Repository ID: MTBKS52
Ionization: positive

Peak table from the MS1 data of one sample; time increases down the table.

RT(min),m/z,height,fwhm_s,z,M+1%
13.46,616.583,5.1e0,3,-,-
13.47,153.957,1.1e1,6,-,-
13.48,243.894,3.1e1,9,-,-
13.48,167.995,6.6e0,5,-,-
13.48,566.570,6.0e0,6,-,-
13.49,110.519,6.0e0,4,-,-
13.50,142.991,1.6e1,4,-,-
13.50,113.966,2.6e1,7,-,-
13.50,487.355,1.0e1,2,-,-
13.50,108.968,9.1e0,4,-,-
13.51,101.510,1.1e1,4,-,-
13.51,101.965,8.1e0,9,-,-
13.51,182.186,5.1e0,4,-,-
13.51,131.537,4.1e0,2,-,-
13.52,138.974,1.4e1,15,-,-
13.52,117.962,1.1e1,11,-,-
13.52,391.828,5.1e0,4,-,-
13.53,112.107,5.1e0,6,-,-
13.54,137.967,1.3e1,3,-,-
13.55,114.014,1.3e1,7,-,-
13.55,113.516,4.3e0,6,-,-
13.56,159.971,4.1e0,3,-,-
13.56,186.987,3.4e1,7,-,-
13.56,436.380,5.1e0,3,-,-
13.58,195.999,1.5e1,9,-,-
13.59,100.014,1.8e1,26,-,-
13.59,144.984,1.4e1,5,-,-
13.59,570.440,5.1e0,4,-,-
13.60,110.521,5.1e0,5,-,-
13.62,160.990,5.1e0,4,-,-
13.63,142.995,2.3e1,5,-,-
13.63,158.965,1.6e1,5,-,-
13.63,101.509,1.4e1,4,-,-
13.63,639.154,8.8e0,4,-,-
13.63,425.223,6.1e0,3,-,-
13.64,295.890,9.1e0,4,-,-
13.64,215.888,6.1e0,4,-,-
13.65,145.958,2.2e1,5,-,-
13.65,165.992,2.1e1,6,-,-
13.65,101.075,1.5e1,3,-,-
13.65,185.994,1.3e1,4,-,-
13.66,138.980,1.6e1,3,-,-
13.66,161.976,6.1e0,7,-,-
13.66,224.986,7.1e0,4,-,-
13.66,272.892,7.1e0,4,-,-
13.66,156.004,4.1e0,2,-,-
13.67,113.966,2.9e1,13,-,-
13.67,102.135,9.1e0,5,-,-
13.67,102.511,6.1e0,5,-,-
13.68,113.017,3.5e1,41,-,-
13.68,125.973,1.0e1,6,-,-
13.68,149.028,8.1e0,4,-,-
13.69,115.965,2.5e1,7,-,-
13.70,286.912,1.3e1,4,-,-
13.70,114.018,1.0e1,3,-,-
13.70,102.095,8.1e0,4,-,-
13.72,113.517,7.1e0,2,-,-
13.72,311.253,6.1e0,5,-,-
13.73,124.964,7.1e0,3,-,-
13.73,113.517,7.1e0,2,-,-
13.74,186.984,3.0e1,7,-,-
13.74,183.964,1.4e1,8,-,-
13.75,746.562,1.0e1,7,-,-
13.76,313.899,1.6e1,5,-,-
13.76,156.988,1.3e1,5,-,-
13.76,108.970,6.1e0,4,-,-
13.77,223.994,3.8e1,18,-,-
13.77,165.992,2.2e1,5,-,-
13.77,158.966,1.1e1,4,-,-
13.77,114.021,8.1e0,3,-,-
13.77,102.126,7.7e0,3,-,-
13.77,137.966,1.3e1,8,-,-
13.78,145.960,2.6e1,7,-,-
13.80,702.531,1.5e1,3,-,-
13.81,142.989,2.2e1,6,-,-
13.81,101.510,1.4e1,5,-,-
13.81,110.519,4.1e0,9,-,-
13.82,620.637,4.1e0,4,-,-
13.83,142.994,1.8e1,3,-,-
13.83,195.994,7.1e0,4,-,-
13.83,243.890,4.3e1,23,-,-
13.84,149.027,8.5e0,5,-,-
13.86,112.519,3.4e1,22,-,-
13.86,113.971,1.8e1,6,-,-
13.86,746.560,1.3e1,5,-,-
13.87,110.021,2.5e1,25,-,-
13.87,241.887,2.3e1,8,-,-
13.87,185.986,1.3e1,2,-,-
13.88,138.982,1.6e1,4,-,-
13.88,102.133,9.9e0,6,-,-
13.88,128.950,7.1e0,4,-,-
13.88,100.015,1.6e1,3,-,-
13.89,112.974,1.0e1,6,-,-
13.89,125.968,1.0e1,4,-,-
13.89,159.974,5.1e0,5,-,-
13.91,142.997,1.7e1,5,-,-
13.92,167.985,4.6e0,5,-,-
13.93,101.074,2.2e1,9,-,-
13.93,125.973,1.5e1,4,-,-
13.93,185.991,1.2e1,4,-,-
